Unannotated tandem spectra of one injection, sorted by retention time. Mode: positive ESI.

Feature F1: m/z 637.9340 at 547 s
> 50 %: 87.049
10–50 %: 635.148,617.412,617.904,636.144,341.193,200.122,203.132,233.174,460.820

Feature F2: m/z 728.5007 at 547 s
> 50 %: 728.500,184.077
≤ 10 %: 175.136,117.096,146.985,339.295,669.451,666.491,429.287,389.257,313.201,362.281,545.500

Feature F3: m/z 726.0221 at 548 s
> 50 %: 117.095,361.272,175.137
10–50 %: 184.077,233.176,339.295,668.498,175.116

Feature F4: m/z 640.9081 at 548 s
> 50 %: 640.910
10–50 %: 87.049
≤ 10 %: 617.411,533.325,475.289,417.242,359.171

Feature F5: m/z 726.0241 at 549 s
> 50 %: 175.137,361.275,117.094,184.077,146.986
10–50 %: 447.284,668.495,544.507,233.180,266.289,313.204

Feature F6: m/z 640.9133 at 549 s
> 50 %: 640.912
10–50 %: 87.049,617.418
≤ 10 %: 617.914,475.295

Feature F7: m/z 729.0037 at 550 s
> 50 %: 184.076
10–50 %: 729.002,727.483
≤ 10 %: 146.983,117.096,185.079,669.452,175.135,339.286,125.003,546.452,429.283

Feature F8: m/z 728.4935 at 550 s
> 50 %: 184.077
10–50 %: 728.496
≤ 10 %: 175.135,146.984,339.293,523.466,117.095,86.102,186.126,125.004

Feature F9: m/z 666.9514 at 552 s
> 50 %: 87.048
10–50 %: 117.094,646.428,203.126

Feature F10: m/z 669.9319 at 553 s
> 50 %: 669.932
10–50 %: 87.049
≤ 10 %: 646.435,203.131,646.938,647.429,341.198

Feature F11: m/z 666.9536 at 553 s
> 50 %: 87.050
10–50 %: 646.431,203.131,647.439,341.204,261.170,175.137
≤ 10 %: 475.296

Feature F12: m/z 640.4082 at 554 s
> 50 %: 640.412
10–50 %: 87.049
≤ 10 %: 617.410

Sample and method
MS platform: impact
Study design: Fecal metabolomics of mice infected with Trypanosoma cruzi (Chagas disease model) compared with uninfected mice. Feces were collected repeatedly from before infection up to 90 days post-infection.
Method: LC-MS C18 positive ESI, maXis Impact
Run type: blank
